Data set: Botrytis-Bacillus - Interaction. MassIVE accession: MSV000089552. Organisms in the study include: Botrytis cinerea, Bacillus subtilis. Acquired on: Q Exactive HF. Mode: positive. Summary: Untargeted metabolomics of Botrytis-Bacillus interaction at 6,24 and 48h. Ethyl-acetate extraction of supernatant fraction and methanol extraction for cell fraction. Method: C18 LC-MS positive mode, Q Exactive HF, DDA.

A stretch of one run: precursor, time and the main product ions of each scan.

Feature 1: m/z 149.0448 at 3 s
strong (>30%): 149.0441 121.0285 93.0373 91.0578 73.0473
medium (5-30%): 138.9866 121.0389 115.9702 113.9251 75.0266 65.0392 62.9161 52.0483 50.9074

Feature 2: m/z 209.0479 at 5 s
strong (>30%): 203.9384
medium (5-30%): 209.0472 204.2253 185.9276 143.9649 142.9651 87.9545 55.0545 53.9891

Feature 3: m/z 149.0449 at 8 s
strong (>30%): 149.0445 121.0289 93.0374 91.0578 73.0472
medium (5-30%): 139.8891 138.9857 133.0147 131.0327 121.0381 115.9701 79.9493 75.0265

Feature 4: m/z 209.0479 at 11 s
strong (>30%): 203.9382 185.9278
medium (5-30%): 143.9634 114.9710 86.9978 85.8741

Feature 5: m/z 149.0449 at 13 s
strong (>30%): 149.0446 121.0291 93.0373 91.0579 73.0474
medium (5-30%): 134.0648 121.0657 121.0387 116.9665 115.9701 112.0707 93.1165 75.0267 65.0390 64.0065

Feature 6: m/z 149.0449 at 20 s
strong (>30%): 121.0286 61.0113
medium (5-30%): 149.0443 139.0081 125.0021 121.0378 116.9661 111.0439 111.0233 97.0079 93.0374 91.0575 79.0216 73.0475 65.0393 56.9654

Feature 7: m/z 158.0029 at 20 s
strong (>30%): 125.0026 97.0080
medium (5-30%): 113.0602 106.9923 78.9976 72.0815
weak (<5%): 152.9979 148.0184 144.0003 130.0073 129.9856 127.0066 120.0236 116.0705 95.0493 90.9477 74.0605 57.0342

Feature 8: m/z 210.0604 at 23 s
strong (>30%): 185.0288 144.9975 130.9819
medium (5-30%): 187.0441 180.9611 175.9233 156.9977 127.0458 116.9666

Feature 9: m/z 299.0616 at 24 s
strong (>30%): 299.0620 219.0131
medium (5-30%): 285.0262 283.0291 184.9924 182.9838 91.0573 87.0553 86.0696

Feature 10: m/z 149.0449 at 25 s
strong (>30%): 149.0448 121.0284 93.0370 91.0580
medium (5-30%): 121.0643 121.0396 116.1133 75.0267 73.0473 65.0390

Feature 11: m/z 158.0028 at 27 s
strong (>30%): 125.0026 97.0080
medium (5-30%): 106.9923 78.9977
weak (<5%): 158.0045 148.0185 113.0599 113.0294 112.0216 74.0604 72.0815 70.0657

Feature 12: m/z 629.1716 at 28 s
strong (>30%): 359.0716
medium (5-30%): 601.1765 583.1611 369.0537 341.0609 323.0489 204.9962
weak (<5%): 358.0768 235.0184 145.0430

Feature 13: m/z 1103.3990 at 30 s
strong (>30%): 601.1766 359.0717
medium (5-30%): 583.1665 358.0779 341.0607 323.0512
weak (<5%): 601.0667 582.1710 555.6091 420.7792 256.9037 248.7421 235.0191 144.8858

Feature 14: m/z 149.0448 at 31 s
strong (>30%): 149.0447 121.0284 93.0370 91.0580 73.0474
medium (5-30%): 143.1187 121.0382 75.0268 65.0393 53.0398

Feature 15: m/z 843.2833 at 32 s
strong (>30%): 601.1757 359.0714 217.9642
medium (5-30%): 583.1682 572.8589 410.4475 383.7025 341.0620 323.0511 272.0037 204.9974

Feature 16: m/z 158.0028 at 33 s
strong (>30%): 125.0027 97.0080
medium (5-30%): 113.0602 106.9922 78.9975 72.0814
weak (<5%): 148.0178 129.9851 127.0660 116.0707 94.1202 74.0605 58.0660 57.9143 57.0343

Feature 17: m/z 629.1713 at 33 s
strong (>30%): 359.0715
medium (5-30%): 601.1770 369.0556 341.0606 323.0504 272.0038 217.7861 204.9975
weak (<5%): 583.1663 343.7094 303.3297 256.0432 246.0242 235.0215 217.8275 217.7504 110.1380 70.0660

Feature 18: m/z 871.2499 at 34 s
strong (>30%): 351.0190 333.0529
medium (5-30%): 570.5832 352.0219 334.0546 311.8979 195.0793

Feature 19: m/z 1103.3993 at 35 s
strong (>30%): 601.1772 359.0714
medium (5-30%): 583.1667 359.0204 341.0613 323.0521
weak (<5%): 1020.3337 788.9598 600.1794 495.1297 477.1228 445.9676 429.0855 358.0760 299.0000 272.0042 204.9974 174.8783

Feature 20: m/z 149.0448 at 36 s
strong (>30%): 149.0444 121.0290 93.0373 91.0578 73.0473
medium (5-30%): 121.0383 81.0397 75.0266 65.0391

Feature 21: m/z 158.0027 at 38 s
strong (>30%): 125.0026 97.0080
medium (5-30%): 106.9923 78.9975 72.0814
weak (<5%): 148.0183 143.0132 134.9720 130.0083 116.0705 113.0600 95.0495 74.0606 57.0343

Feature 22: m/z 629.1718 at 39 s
strong (>30%): 359.0713
medium (5-30%): 601.1757 583.1627 369.0560 341.0608 272.0018 235.0181
weak (<5%): 556.1171 367.1687 323.0510 232.9908 204.9978 192.0073 70.0658

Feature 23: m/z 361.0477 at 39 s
strong (>30%): 333.0528
medium (5-30%): 315.0439 227.0108 219.2227 209.0006
weak (<5%): 303.3197 251.0017 224.9943 219.1967 166.0674 70.0658

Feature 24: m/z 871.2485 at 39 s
strong (>30%): 351.0186 333.0544
medium (5-30%): 442.1852 352.0210 334.0571
weak (<5%): 740.9526 486.5245 135.9172

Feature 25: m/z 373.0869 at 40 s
strong (>30%): 359.0718
medium (5-30%): 373.0880 355.0784 341.0598 235.0190 221.0493 221.0242 204.9966 91.0579
weak (<5%): 106.9312

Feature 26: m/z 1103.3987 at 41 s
strong (>30%): 601.1771 359.0715
medium (5-30%): 583.1679 341.0610 323.0504
weak (<5%): 313.0674 235.0179 225.2025 139.0584

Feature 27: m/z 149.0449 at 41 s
strong (>30%): 149.0445 121.0285 93.0375 91.0579 73.0476
medium (5-30%): 121.0377 115.9707 75.0267 74.0201 65.0392 64.0058

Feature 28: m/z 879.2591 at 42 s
strong (>30%): 359.0727 359.0265
medium (5-30%): 341.0608 262.9195 257.7614
weak (<5%): 127.8818 107.0501 82.9076

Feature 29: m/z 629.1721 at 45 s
strong (>30%): 359.0716
medium (5-30%): 601.1757 583.1685 369.0560 341.0604 323.0506 219.2285 219.2018 204.9972
weak (<5%): 329.8628 272.0045 261.1252 235.0193 198.9383 172.8050 88.1015 77.9359

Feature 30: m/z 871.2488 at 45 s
strong (>30%): 351.0186 333.0541
medium (5-30%): 778.3330 352.0237 334.0530 288.8180

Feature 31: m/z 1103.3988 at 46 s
strong (>30%): 601.1769 359.0716
medium (5-30%): 583.1682 358.0759 341.0607
weak (<5%): 600.1796 495.1332 334.9014 323.0507 119.0449 98.0985

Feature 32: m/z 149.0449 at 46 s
strong (>30%): 149.0447 121.0285 93.0372 91.0577 73.0474
medium (5-30%): 121.0386 116.9665 115.9703 75.0267 65.0391 50.0649

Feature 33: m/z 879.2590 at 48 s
strong (>30%): 359.0716 359.0255
medium (5-30%): 619.1450 547.5556 358.9458 341.0589 220.1283 220.1027 162.7976

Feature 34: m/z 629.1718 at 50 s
strong (>30%): 359.0716
medium (5-30%): 601.1765 583.1678 369.0559 341.0615 219.2259 219.1977
weak (<5%): 505.3245 495.4019 344.8021 323.0498 272.0027 235.0193 228.1204 210.1184 204.9975 64.9249

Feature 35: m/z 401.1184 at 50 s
strong (>30%): 359.0716 217.8331
medium (5-30%): 341.0606 303.3140 217.8064 204.9976
weak (<5%): 306.1697 172.1120 74.9731 71.0085

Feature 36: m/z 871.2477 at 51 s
strong (>30%): 351.0197 333.0530
medium (5-30%): 416.2482 352.0225 334.0574 203.2076 112.9031 73.9256

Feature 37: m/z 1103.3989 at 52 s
strong (>30%): 601.1772 359.0714
medium (5-30%): 583.1688 341.0617 323.0514
weak (<5%): 600.1797 358.0764 344.7389 279.9329 272.0040 235.0188 220.7501 204.9982 182.0389 119.9258

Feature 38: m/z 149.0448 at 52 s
strong (>30%): 149.0446 121.0290 93.0369 91.0579 73.0473
medium (5-30%): 121.0384 120.0945 115.9697 75.0267 65.0391

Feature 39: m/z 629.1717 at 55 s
strong (>30%): 359.0715
medium (5-30%): 601.1756 583.1652 369.0550 341.0613 323.0497 272.0034 204.9975
weak (<5%): 517.8891 295.0570 256.0442 246.0236 235.0188 134.1770

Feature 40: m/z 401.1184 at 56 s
strong (>30%): 359.0719
medium (5-30%): 401.1185 383.1106 341.0623 323.0505 303.3152 272.0029 204.9963
weak (<5%): 235.0188 119.8900 96.9794 58.0870

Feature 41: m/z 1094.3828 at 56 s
strong (>30%): 575.1578 333.0529
medium (5-30%): 467.1018 330.0298 303.3298 217.8302 217.8050
weak (<5%): 912.7075 532.1957 468.1093 348.0420 334.0617 315.0458 209.0009 182.0652 146.8343 107.8583

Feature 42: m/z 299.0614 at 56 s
strong (>30%): 299.0615
medium (5-30%): 285.0279 283.0307 219.0415 219.0154 91.0575
weak (<5%): 281.0547 268.9983 266.9983 125.8356 114.0541 73.0472

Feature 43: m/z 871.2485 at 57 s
strong (>30%): 351.0190 333.0542
medium (5-30%): 560.4201 510.3022 352.0213 218.1557

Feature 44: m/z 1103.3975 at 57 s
strong (>30%): 601.1768 359.0714
medium (5-30%): 583.1666 358.0742 341.0602 323.0510 204.9965
weak (<5%): 720.5430 600.1822 565.1506 527.0045 477.1209 459.1031 447.1023 359.0206 340.0653 272.0015 235.0189

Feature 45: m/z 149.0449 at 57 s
strong (>30%): 149.0450 121.0285 93.0374 91.0579 75.0268 73.0474
medium (5-30%): 121.0386 115.9706 65.0391 58.0628

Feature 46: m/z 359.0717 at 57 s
strong (>30%): 359.0713
medium (5-30%): 341.0610 331.0585 272.0033 204.9976
weak (<5%): 235.0163

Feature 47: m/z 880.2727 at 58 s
strong (>30%): 361.0458 333.0531
medium (5-30%): 803.2750 575.1545 442.0544 360.0753 360.0298 359.0715 359.0260 330.0258 303.3497 274.7115 209.7644 69.9608

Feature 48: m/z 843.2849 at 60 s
strong (>30%): 601.1772 359.0717
medium (5-30%): 637.2272 583.1664 472.7696 341.0608 323.0509 272.0037 235.0201 204.9959

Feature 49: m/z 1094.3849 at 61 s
strong (>30%): 575.1583 333.0530
medium (5-30%): 467.1019 330.0301 219.2281
weak (<5%): 635.2291 574.1597 468.1075 348.0404 346.3525 346.0248 332.0455 315.0439 303.3336 219.2016 209.0012 151.8471 128.0990

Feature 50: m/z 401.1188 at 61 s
strong (>30%): 359.0717
medium (5-30%): 341.0611 272.0034 224.0762
weak (<5%): 204.9990 190.1190

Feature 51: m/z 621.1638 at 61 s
strong (>30%): 333.0531
medium (5-30%): 361.0500 334.0552 282.2775 250.0524 69.0792

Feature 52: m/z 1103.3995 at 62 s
strong (>30%): 601.1771 359.0713
medium (5-30%): 583.1653 341.0609
weak (<5%): 850.1573 601.0645 600.1805 582.1576 565.1520 495.1331 459.1094 447.1025 358.0750 323.0491 272.0017 235.0190 223.2643 204.9965

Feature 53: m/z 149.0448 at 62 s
strong (>30%): 149.0448 121.0286 93.0369 91.0579 73.0473
medium (5-30%): 135.9993 121.0644 121.0393 115.9703 75.0264 65.0392

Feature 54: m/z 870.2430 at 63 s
strong (>30%): 351.0191 333.0544 217.9908
medium (5-30%): 303.3271
weak (<5%): 403.0070 357.3658 322.8478 187.0432 149.0794 88.0882

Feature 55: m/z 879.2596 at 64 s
strong (>30%): 359.0716 359.0255 218.2087
medium (5-30%): 456.7052 341.0599 303.3339 252.9867 240.0063 107.0491 100.9426 82.8953
weak (<5%): 220.1552

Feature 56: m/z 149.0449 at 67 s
strong (>30%): 149.0448 121.0285 93.0372 91.0578 73.0474
medium (5-30%): 138.9865 131.0318 121.0392 120.9797 116.9658 115.9702 75.0266 65.0392

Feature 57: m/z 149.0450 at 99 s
strong (>30%): 149.0451 121.0284 93.0374 91.0579 73.0474
medium (5-30%): 121.0383 116.9662 115.9703 75.0267 65.0392

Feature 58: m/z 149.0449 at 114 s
strong (>30%): 149.0450 121.0286 93.0376 91.0579 73.0473
medium (5-30%): 138.9860 121.0381 115.9701 111.0459 85.8961 79.9493 75.0266 74.0303 65.0394

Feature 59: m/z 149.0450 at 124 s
strong (>30%): 149.0446 121.0295 93.0374 91.0579 75.0267 73.0475
medium (5-30%): 121.0389 115.9702 65.0391

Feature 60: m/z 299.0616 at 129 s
strong (>30%): 299.0615
medium (5-30%): 285.0276 283.0289 268.9967 266.9982 218.9271 218.9001
weak (<5%): 214.8556

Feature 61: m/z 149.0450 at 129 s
strong (>30%): 149.0435 93.0376 91.0579 73.0474
medium (5-30%): 138.9863 121.0484 121.0384 121.0286 116.9663 115.9703 93.0533 79.9493 75.0267 65.0389

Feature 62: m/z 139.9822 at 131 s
strong (>30%): 139.9822 116.9663
medium (5-30%): 98.9561 80.9456
weak (<5%): 113.1144 111.9693 94.0651 74.0968 69.0797

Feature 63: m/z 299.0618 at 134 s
strong (>30%): 299.0620
medium (5-30%): 286.0382 285.0276 283.0303 273.0349 268.9994 126.0950

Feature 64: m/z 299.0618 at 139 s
strong (>30%): 299.0619
medium (5-30%): 285.0270 283.0304 91.0579 73.0473 60.9760

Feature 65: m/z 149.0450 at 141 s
strong (>30%): 149.0445 121.0286 93.0368 91.0580 73.0475
medium (5-30%): 121.0389 115.9700 93.0543 75.0263 65.0393

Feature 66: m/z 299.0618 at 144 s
strong (>30%): 299.0618
medium (5-30%): 285.0263 283.0294 266.9961 266.8521 209.8728 71.9465 50.9133

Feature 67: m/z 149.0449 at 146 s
strong (>30%): 149.0442 121.0287 93.0369 91.0578 73.0473
medium (5-30%): 121.0391 116.9659 115.9700 112.9503 75.0268 65.0393

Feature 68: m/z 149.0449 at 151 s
strong (>30%): 149.0449 121.0284 93.0368 91.0579 75.0267
medium (5-30%): 115.9701 93.0707 73.0474 65.0390

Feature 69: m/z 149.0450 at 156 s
strong (>30%): 149.0448 121.0288 93.0370 91.0579 73.0473
medium (5-30%): 138.9860 121.0377 116.9660 115.9700 81.9509 79.9489 75.0267 71.0362 65.0392

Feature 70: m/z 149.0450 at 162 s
strong (>30%): 149.0452 121.0285 93.0370 91.0579 73.0473
medium (5-30%): 138.9868 115.9701 79.9495 76.0945 75.0268 65.0392

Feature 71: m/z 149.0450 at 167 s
strong (>30%): 149.0449 121.0283 93.0367 91.0579 73.0472
medium (5-30%): 121.0384 115.9704 110.9264 110.9176 75.0266 65.0392

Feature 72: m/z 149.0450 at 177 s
strong (>30%): 149.0450 121.0286 93.0372 91.0579 73.0472
medium (5-30%): 121.0392 116.9665 115.9700 75.0265 65.0392 65.0324 51.0256

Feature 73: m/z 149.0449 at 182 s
strong (>30%): 149.0443 121.0286 93.0368 91.0579 75.0266 73.0473
medium (5-30%): 121.0383 115.9703 87.1149 66.8951 65.0392 63.0735

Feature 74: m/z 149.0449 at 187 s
strong (>30%): 149.0444 121.0286 93.0376 91.0579 73.0472
medium (5-30%): 138.9874 121.0386 115.9704 75.0266 65.0391
